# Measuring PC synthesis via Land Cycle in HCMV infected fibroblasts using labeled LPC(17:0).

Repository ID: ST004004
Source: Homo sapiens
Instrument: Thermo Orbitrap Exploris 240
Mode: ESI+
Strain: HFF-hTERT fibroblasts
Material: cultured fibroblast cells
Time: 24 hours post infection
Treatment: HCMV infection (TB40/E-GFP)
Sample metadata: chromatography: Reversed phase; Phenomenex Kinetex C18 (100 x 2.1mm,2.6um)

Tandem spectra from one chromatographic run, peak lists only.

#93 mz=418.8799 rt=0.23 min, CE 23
[55.4388, 397]; [62.6411, 389]; [109.7134, 445]; [125.6623, 438]; [139.2019, 379]; [158.3105, 394]; [172.4238, 405]; [202.0657, 999]; [212.4627, 455]; [223.1168, 401]; [228.9705, 911]; [251.3521, 579]

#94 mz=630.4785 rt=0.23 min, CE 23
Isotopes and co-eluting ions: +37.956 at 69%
[82.0398, 173]; [186.1546, 164]; [202.0780, 999]; [228.9637, 180]; [296.1453, 185]; [326.6717, 174]; [603.2322, 187]

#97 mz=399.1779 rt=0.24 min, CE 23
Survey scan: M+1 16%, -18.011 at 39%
[63.9230, 23]; [67.0844, 19]; [107.9713, 22]; [131.8752, 27]; [202.0780, 98]; [399.1779, 999]

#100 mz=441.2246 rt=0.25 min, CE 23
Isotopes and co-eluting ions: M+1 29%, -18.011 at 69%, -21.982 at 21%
[63.9390, 29]; [68.0779, 28]; [74.0264, 27]; [202.0780, 222]; [202.9879, 30]; [223.9433, 31]; [248.9047, 30]; [293.1995, 32]; [372.7314, 34]; [441.2246, 999]

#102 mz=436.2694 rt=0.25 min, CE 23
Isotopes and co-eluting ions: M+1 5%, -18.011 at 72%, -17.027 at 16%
[107.8905, 206]; [202.0771, 999]; [228.9645, 235]; [248.0787, 173]; [255.1600, 199]; [331.8433, 170]

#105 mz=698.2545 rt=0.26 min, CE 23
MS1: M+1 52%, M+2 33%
[117.1493, 144]; [159.9156, 141]; [202.0777, 999]; [228.9654, 295]; [239.0966, 194]; [322.2897, 141]; [435.2683, 154]; [544.9081, 192]

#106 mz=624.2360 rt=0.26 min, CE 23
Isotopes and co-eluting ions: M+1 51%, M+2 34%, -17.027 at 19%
[112.8861, 132]; [150.1821, 123]; [202.0778, 999]; [203.0828, 169]; [205.9144, 138]; [475.9647, 164]; [520.2668, 126]

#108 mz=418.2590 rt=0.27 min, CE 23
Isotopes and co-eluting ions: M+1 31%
[75.9215, 124]; [202.0779, 999]; [207.8477, 156]; [228.9694, 370]; [274.1273, 146]; [363.9771, 134]; [405.2905, 156]

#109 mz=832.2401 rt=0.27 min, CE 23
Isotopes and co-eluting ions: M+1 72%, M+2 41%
[161.1431, 92]; [202.0780, 432]; [221.0849, 185]; [228.9574, 117]; [228.9699, 160]; [239.0959, 152]; [281.0526, 115]; [299.0625, 242]; [355.0704, 999]; [357.6931, 89]; [415.0352, 100]; [429.0906, 91]

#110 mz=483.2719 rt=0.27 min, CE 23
[57.0378, 161]; [89.8609, 149]; [122.9610, 157]; [134.0081, 176]; [202.0781, 999]; [228.9703, 195]

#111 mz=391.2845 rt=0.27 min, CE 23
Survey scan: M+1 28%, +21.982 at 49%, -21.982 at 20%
[55.0055, 175]; [88.9782, 216]; [130.8966, 184]; [202.0780, 999]; [228.9586, 380]; [228.9724, 339]

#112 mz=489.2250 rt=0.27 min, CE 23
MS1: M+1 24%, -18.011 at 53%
[98.9421, 47]; [126.8386, 44]; [202.0781, 273]; [228.9675, 52]; [267.7036, 55]; [301.8051, 51]; [489.2247, 999]

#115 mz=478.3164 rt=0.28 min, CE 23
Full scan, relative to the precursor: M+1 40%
[135.8567, 464]; [140.8401, 566]; [174.0483, 702]; [202.0657, 999]; [228.9602, 692]; [228.9725, 596]; [354.1096, 546]

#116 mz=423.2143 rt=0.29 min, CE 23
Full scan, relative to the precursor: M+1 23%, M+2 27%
[50.0183, 49]; [88.9788, 60]; [161.1663, 49]; [169.9948, 48]; [203.1372, 48]; [228.9678, 108]; [255.8106, 47]; [393.8649, 51]; [423.2140, 999]

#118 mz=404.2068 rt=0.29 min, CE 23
[50.2254, 842]; [50.4247, 801]; [54.9509, 891]; [63.7175, 935]; [124.0752, 849]; [139.6745, 868]; [396.7887, 999]

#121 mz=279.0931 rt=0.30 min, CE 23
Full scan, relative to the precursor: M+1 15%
[73.9555, 63]; [100.1133, 52]; [228.9642, 96]; [243.7883, 61]; [279.0933, 999]

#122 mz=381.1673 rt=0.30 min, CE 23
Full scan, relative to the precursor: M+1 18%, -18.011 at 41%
[52.0717, 69]; [55.0820, 71]; [69.9484, 66]; [82.0245, 93]; [105.9403, 73]; [228.9631, 122]; [308.2166, 70]; [381.1673, 999]

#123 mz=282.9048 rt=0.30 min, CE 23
[59.6122, 929]; [73.2844, 999]; [81.3482, 880]; [89.0877, 903]; [90.3707, 837]; [116.0290, 945]; [133.5014, 919]; [207.5597, 951]

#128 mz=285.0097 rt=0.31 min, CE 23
[52.5425, 710]; [52.7545, 902]; [55.8797, 935]; [56.7063, 830]; [109.7432, 970]; [116.4578, 949]; [148.6958, 844]; [189.8289, 999]

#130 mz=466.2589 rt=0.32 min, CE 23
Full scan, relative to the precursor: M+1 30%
[121.9640, 998]; [135.0793, 771]; [170.8896, 899]; [334.2275, 958]; [376.2346, 769]; [429.6824, 999]

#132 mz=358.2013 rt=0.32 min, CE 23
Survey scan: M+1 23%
[61.8851, 838]; [128.9901, 744]; [228.9631, 999]; [244.8847, 693]

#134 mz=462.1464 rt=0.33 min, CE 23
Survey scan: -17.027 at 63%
[50.7012, 797]; [51.7685, 722]; [66.2657, 999]; [68.6834, 774]; [85.5203, 749]; [92.3171, 764]; [117.7344, 742]; [143.4688, 743]; [211.2200, 741]; [236.7045, 841]; [262.1582, 755]; [309.3532, 773]; [388.5332, 900]; [423.5597, 766]

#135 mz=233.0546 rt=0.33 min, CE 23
[62.0434, 164]; [86.9987, 149]; [154.0325, 137]; [228.9584, 227]; [228.9707, 297]; [233.0539, 999]

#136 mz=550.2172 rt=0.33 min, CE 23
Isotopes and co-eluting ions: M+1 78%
[75.1076, 737]; [96.0737, 776]; [99.0303, 852]; [197.0248, 911]; [220.8607, 999]; [339.7295, 875]; [367.3645, 859]

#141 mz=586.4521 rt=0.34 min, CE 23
[76.0422, 444]; [83.8097, 485]; [84.1704, 420]; [100.2935, 454]; [122.2393, 494]; [137.4634, 503]; [157.3915, 402]; [188.2856, 452]; [195.6548, 476]; [200.3327, 416]; [228.9658, 999]; [309.0129, 492]

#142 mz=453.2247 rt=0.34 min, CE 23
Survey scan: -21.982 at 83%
[70.9623, 192]; [102.9723, 213]; [144.1304, 189]; [149.8712, 208]; [202.0889, 335]; [347.9857, 177]; [384.9924, 198]; [453.2249, 999]

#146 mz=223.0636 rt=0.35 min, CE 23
[97.1092, 238]; [138.9524, 225]; [207.0325, 248]; [209.9700, 212]; [214.7568, 271]; [223.0631, 999]

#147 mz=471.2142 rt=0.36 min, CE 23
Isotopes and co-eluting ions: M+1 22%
[101.9999, 120]; [202.0891, 215]; [237.0153, 125]; [278.7577, 132]; [296.1518, 162]; [442.6666, 131]; [471.2142, 999]

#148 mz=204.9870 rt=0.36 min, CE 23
[64.8953, 107]; [88.9784, 220]; [98.0403, 91]; [118.9243, 94]; [129.0707, 99]; [202.0889, 201]; [204.9869, 999]

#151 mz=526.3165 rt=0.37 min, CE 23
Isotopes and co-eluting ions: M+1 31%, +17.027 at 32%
[152.1516, 635]; [169.1346, 674]; [190.0952, 678]; [228.8407, 781]; [228.9676, 999]; [283.0623, 642]; [431.9342, 620]; [493.8918, 716]

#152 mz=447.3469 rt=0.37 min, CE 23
[51.4186, 521]; [51.6783, 485]; [52.7920, 483]; [53.8790, 463]; [54.7906, 510]; [77.8136, 489]; [81.2837, 517]; [87.6463, 494]; [96.3024, 543]; [133.3691, 493]; [142.0426, 508]; [228.9630, 999]; [429.1472, 900]

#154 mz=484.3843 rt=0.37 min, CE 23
[64.9157, 810]; [66.9286, 805]; [216.2599, 838]; [321.7770, 999]; [443.1481, 847]

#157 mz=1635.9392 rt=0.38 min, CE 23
[158.4266, 443]; [159.0913, 582]; [162.9218, 542]; [185.5727, 449]; [199.0307, 519]; [228.9606, 999]; [228.9731, 576]; [596.0372, 531]; [688.4119, 535]

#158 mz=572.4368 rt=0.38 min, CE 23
[111.9080, 247]; [120.8591, 249]; [228.9566, 712]; [228.9727, 999]; [289.7393, 231]; [371.4178, 269]; [485.4653, 279]; [507.4560, 253]

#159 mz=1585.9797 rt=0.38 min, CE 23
[164.8695, 188]; [202.0889, 353]; [228.9596, 999]; [228.9757, 418]; [253.7433, 221]; [318.3821, 191]; [887.1635, 198]; [1132.8816, 230]

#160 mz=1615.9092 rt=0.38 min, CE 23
[250.8391, 854]; [296.6673, 899]; [312.7219, 799]; [344.9815, 755]; [393.9777, 897]; [1084.3641, 851]; [1521.6364, 999]

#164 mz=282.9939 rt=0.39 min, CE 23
[54.0344, 766]; [81.8758, 933]; [185.9583, 999]

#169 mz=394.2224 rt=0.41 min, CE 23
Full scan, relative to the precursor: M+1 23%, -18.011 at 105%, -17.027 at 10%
[70.0030, 919]; [105.0023, 834]; [111.1157, 740]; [152.0081, 863]; [211.0526, 749]; [228.9685, 999]; [326.0632, 885]; [361.4259, 977]

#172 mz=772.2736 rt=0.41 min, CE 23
[154.0436, 858]; [398.4525, 838]; [565.3779, 999]; [584.1562, 939]; [613.1943, 880]; [677.1247, 925]

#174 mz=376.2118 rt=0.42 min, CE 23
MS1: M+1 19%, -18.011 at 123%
[64.0125, 485]; [74.0973, 474]; [88.9784, 701]; [126.9246, 479]; [202.0890, 999]; [228.9730, 539]

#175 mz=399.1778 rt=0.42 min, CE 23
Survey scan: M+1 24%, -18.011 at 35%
[90.0657, 23]; [108.0877, 20]; [125.0635, 19]; [202.0656, 36]; [220.7782, 22]; [295.2524, 24]; [344.9855, 19]; [399.1775, 999]

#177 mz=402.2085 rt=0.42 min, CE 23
[54.0300, 203]; [59.0690, 184]; [65.0721, 167]; [89.0590, 193]; [202.0889, 360]; [211.8596, 212]; [228.9686, 999]; [259.2422, 178]; [281.8336, 209]; [339.0161, 166]; [394.7911, 203]

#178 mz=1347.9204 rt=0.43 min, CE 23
[192.0180, 546]; [202.0890, 999]; [208.2373, 533]; [277.9676, 579]; [424.0144, 546]; [618.4205, 539]; [628.9855, 710]; [994.6339, 613]

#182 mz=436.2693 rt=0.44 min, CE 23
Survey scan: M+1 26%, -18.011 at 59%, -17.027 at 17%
[198.1828, 552]; [202.7885, 620]; [228.9663, 999]; [309.9128, 454]

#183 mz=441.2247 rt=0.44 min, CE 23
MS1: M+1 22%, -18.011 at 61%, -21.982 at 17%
[202.8761, 39]; [262.1457, 35]; [430.3447, 35]; [441.2240, 999]

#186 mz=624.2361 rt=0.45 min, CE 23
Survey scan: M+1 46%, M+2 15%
[108.9703, 967]; [139.0737, 917]; [179.1232, 979]; [179.8826, 990]; [242.9954, 999]

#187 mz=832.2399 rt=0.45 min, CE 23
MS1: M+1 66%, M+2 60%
[152.1842, 104]; [202.0889, 152]; [221.0845, 116]; [228.9692, 257]; [239.0957, 133]; [281.0502, 159]; [299.0617, 374]; [355.0699, 999]; [415.0364, 147]; [429.0898, 160]; [688.0033, 99]; [703.4822, 103]; [735.6680, 121]; [790.1841, 103]

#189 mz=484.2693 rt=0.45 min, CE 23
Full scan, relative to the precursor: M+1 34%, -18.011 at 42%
[55.9367, 387]; [85.0356, 375]; [144.9224, 357]; [192.8997, 324]; [202.0657, 643]; [215.7923, 450]; [228.9692, 515]; [439.4192, 370]; [484.2743, 999]

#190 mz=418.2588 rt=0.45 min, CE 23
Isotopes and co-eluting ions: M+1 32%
[60.8920, 971]; [88.9478, 857]; [105.9772, 909]; [193.1158, 879]; [213.9444, 989]; [282.8016, 856]; [313.0359, 999]; [363.1157, 967]

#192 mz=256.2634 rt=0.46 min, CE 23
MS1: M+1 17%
[228.9667, 12]; [256.2633, 999]

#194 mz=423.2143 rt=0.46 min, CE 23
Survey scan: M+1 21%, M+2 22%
[127.0342, 55]; [128.8824, 56]; [228.9653, 146]; [423.2143, 999]

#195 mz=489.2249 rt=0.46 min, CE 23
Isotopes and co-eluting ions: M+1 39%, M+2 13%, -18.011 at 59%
[107.8965, 46]; [160.0344, 45]; [228.9653, 115]; [489.2254, 999]

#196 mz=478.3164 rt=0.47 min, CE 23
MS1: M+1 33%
[52.8735, 920]; [97.8483, 905]; [110.7279, 999]; [114.5584, 873]; [137.6438, 959]; [158.7614, 932]; [180.6220, 937]; [271.3456, 971]; [407.1979, 908]

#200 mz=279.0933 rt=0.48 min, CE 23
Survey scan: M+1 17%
[61.9042, 52]; [87.0699, 49]; [228.9648, 96]; [279.0933, 999]

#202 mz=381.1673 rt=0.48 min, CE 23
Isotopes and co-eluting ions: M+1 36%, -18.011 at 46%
[92.9240, 51]; [104.0893, 54]; [116.9825, 51]; [146.1755, 55]; [202.0890, 107]; [216.0515, 60]; [355.3647, 54]; [381.1668, 999]

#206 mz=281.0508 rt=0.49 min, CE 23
[52.0942, 295]; [52.5769, 289]; [55.3258, 251]; [57.3311, 279]; [66.8743, 285]; [67.2326, 278]; [67.4901, 253]; [70.2562, 281]; [102.1563, 255]; [104.5871, 267]; [112.2580, 290]; [177.5788, 258]; [228.9628, 495]; [281.0514, 999]

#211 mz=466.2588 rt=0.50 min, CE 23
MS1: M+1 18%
[52.0489, 182]; [76.0308, 215]; [124.0652, 187]; [144.0578, 218]; [158.1542, 197]; [202.0779, 999]; [218.2078, 206]; [228.9654, 427]; [289.2158, 205]; [322.9985, 202]

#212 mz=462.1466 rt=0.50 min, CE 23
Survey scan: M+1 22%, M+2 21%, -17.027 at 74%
[97.1066, 148]; [202.0778, 999]; [203.0819, 174]; [233.1378, 153]; [237.8595, 145]; [362.8499, 151]; [377.9981, 162]; [428.4247, 169]

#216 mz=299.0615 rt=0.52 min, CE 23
[55.0547, 194]; [148.9019, 204]; [202.0780, 999]; [203.0831, 200]; [225.1281, 339]; [258.7831, 200]; [299.0634, 235]

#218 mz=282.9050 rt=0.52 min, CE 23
[175.1075, 194]; [202.0777, 999]; [228.9665, 243]; [229.7963, 186]

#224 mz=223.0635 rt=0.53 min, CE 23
[50.0294, 179]; [125.9564, 172]; [202.0781, 702]; [203.0831, 248]; [207.1752, 173]; [223.0640, 999]

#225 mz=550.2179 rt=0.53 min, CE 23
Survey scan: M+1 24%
[81.8763, 164]; [81.9156, 170]; [127.0834, 144]; [166.0964, 149]; [198.7726, 165]; [202.0782, 999]; [203.0819, 176]; [228.9727, 170]; [247.2198, 178]; [286.7900, 162]; [359.9179, 163]

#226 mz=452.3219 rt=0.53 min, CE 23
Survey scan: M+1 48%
[130.1696, 172]; [202.0780, 999]; [219.1371, 175]; [228.9693, 276]; [292.2317, 189]

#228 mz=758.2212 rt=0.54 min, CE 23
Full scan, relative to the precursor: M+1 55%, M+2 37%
[149.0450, 203]; [167.0558, 103]; [221.0849, 141]; [225.0431, 117]; [239.0958, 140]; [281.0506, 368]; [295.1031, 107]; [299.0620, 999]; [341.0178, 161]; [355.0701, 443]; [359.0288, 379]; [415.0359, 494]; [429.0882, 731]; [503.1078, 557]

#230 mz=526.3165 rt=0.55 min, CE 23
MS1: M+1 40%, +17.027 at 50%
[82.0041, 805]; [106.9531, 693]; [228.9605, 999]; [329.9073, 674]; [346.2815, 723]; [377.7822, 701]; [480.3202, 705]

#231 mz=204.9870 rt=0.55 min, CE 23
[65.9208, 90]; [75.0265, 95]; [88.9782, 107]; [108.0740, 105]; [114.9436, 90]; [204.9869, 999]

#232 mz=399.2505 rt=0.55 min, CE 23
[54.6104, 849]; [76.0834, 937]; [95.5886, 999]; [135.4297, 850]; [158.3067, 961]; [180.3763, 896]; [212.2775, 965]; [300.0405, 805]

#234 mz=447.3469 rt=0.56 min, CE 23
[50.0126, 399]; [84.9056, 559]; [228.9661, 999]; [277.8845, 437]; [308.2907, 461]

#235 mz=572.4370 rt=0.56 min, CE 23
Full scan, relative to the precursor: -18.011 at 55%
[145.1452, 562]; [160.8800, 474]; [176.0956, 439]; [196.2529, 610]; [228.9630, 999]; [244.9531, 494]; [490.8825, 549]

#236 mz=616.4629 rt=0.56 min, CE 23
[65.8988, 480]; [228.9605, 999]; [368.7717, 450]; [401.2924, 475]; [550.3970, 479]

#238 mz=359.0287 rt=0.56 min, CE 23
[52.5153, 771]; [55.2241, 819]; [95.1972, 846]; [100.7018, 826]; [195.6206, 886]; [201.0702, 850]; [222.3124, 835]; [245.5322, 850]; [255.8060, 999]; [264.1419, 910]; [271.4810, 956]

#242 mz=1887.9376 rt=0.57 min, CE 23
[276.7693, 951]; [617.5130, 805]; [1080.1866, 999]; [1177.5227, 896]

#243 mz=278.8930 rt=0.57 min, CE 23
[55.8931, 123]; [85.9138, 105]; [174.1172, 166]; [184.9965, 115]; [204.0379, 131]; [218.7836, 112]; [226.2236, 122]; [228.9653, 999]; [249.1351, 116]; [257.2372, 130]

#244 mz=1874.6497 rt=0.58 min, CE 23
[159.8171, 891]; [222.4634, 928]; [302.4802, 930]; [319.8805, 904]; [397.8038, 935]; [535.9423, 912]; [555.9249, 999]; [987.0298, 931]

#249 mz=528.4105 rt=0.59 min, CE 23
[114.0788, 992]; [133.0784, 795]; [184.1801, 873]; [287.1318, 917]; [409.8704, 888]; [466.9534, 999]

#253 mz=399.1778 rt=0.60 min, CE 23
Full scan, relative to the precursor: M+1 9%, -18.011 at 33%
[55.9597, 22]; [58.9719, 18]; [186.0891, 20]; [208.1429, 24]; [322.1288, 23]; [399.1778, 999]

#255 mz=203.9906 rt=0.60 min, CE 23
[53.9927, 136]; [65.9706, 152]; [76.0000, 150]; [88.9782, 175]; [108.9271, 146]; [201.0682, 164]; [203.9906, 999]

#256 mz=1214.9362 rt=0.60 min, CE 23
[200.2066, 483]; [202.0887, 999]; [251.8626, 449]; [325.2192, 487]; [408.9864, 558]; [463.0782, 587]; [565.8296, 525]; [1014.4344, 491]

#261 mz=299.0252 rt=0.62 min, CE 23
[69.0882, 680]; [202.8775, 768]; [225.1283, 999]

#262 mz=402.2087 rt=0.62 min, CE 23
[54.5276, 896]; [58.4342, 773]; [62.2831, 691]; [62.5360, 835]; [68.8327, 742]; [72.8154, 788]; [76.1559, 825]; [101.6283, 815]; [146.8347, 763]; [150.3015, 737]; [151.6500, 742]; [188.1743, 829]; [326.9423, 999]

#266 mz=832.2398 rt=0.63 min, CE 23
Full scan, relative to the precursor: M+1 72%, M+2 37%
[202.0888, 192]; [221.0854, 186]; [228.9657, 222]; [243.8734, 100]; [281.0523, 149]; [299.0617, 331]; [333.1433, 98]; [355.0701, 999]; [359.0290, 157]; [415.0374, 163]; [429.0887, 150]; [509.6592, 97]

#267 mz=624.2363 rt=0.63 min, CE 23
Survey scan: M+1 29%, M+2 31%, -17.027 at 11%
[190.7739, 495]; [202.0891, 999]; [228.9661, 512]; [505.6875, 566]; [537.1602, 560]; [597.9218, 613]

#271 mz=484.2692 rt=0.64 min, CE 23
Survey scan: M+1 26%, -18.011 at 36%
[78.0950, 456]; [157.1193, 414]; [168.9625, 425]; [169.1989, 444]; [228.9628, 520]; [238.1422, 520]; [372.4514, 469]; [398.1741, 475]; [484.2750, 999]

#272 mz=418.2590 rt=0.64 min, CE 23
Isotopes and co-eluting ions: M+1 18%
[68.0037, 646]; [88.9782, 999]; [114.9264, 631]; [124.0949, 608]; [147.0658, 567]; [385.0157, 759]

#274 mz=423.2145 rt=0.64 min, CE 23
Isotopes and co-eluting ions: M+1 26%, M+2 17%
[51.9685, 62]; [200.1797, 51]; [308.0971, 53]; [339.0154, 52]; [391.7745, 50]; [423.2139, 999]

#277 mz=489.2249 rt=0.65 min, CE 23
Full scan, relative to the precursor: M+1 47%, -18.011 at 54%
[53.9929, 52]; [81.0242, 40]; [85.0519, 53]; [132.9365, 43]; [158.1696, 44]; [274.8068, 44]; [489.2251, 999]

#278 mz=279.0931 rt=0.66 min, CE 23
[51.8999, 55]; [63.0911, 57]; [109.8566, 50]; [113.0562, 50]; [208.0209, 51]; [228.9585, 103]; [228.9710, 76]; [279.0933, 999]

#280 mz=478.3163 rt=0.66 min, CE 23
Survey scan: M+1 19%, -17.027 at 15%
[61.9894, 753]; [61.9985, 963]; [166.8466, 772]; [177.0235, 826]; [307.2213, 873]; [422.0532, 999]

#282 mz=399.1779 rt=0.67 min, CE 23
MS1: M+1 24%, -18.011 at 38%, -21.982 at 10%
[76.1034, 502]; [82.0100, 524]; [114.1230, 539]; [222.1431, 616]; [228.9696, 999]

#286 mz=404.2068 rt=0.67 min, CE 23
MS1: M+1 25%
[202.0889, 999]; [211.8040, 599]; [319.8062, 574]; [347.2612, 848]

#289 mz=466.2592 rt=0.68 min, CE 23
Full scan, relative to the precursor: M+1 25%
[50.0638, 813]; [116.8923, 749]; [123.1274, 779]; [195.1252, 814]; [228.9600, 999]; [304.9540, 772]; [321.9103, 797]; [330.2718, 892]; [341.1965, 830]; [414.0600, 783]; [451.3055, 748]
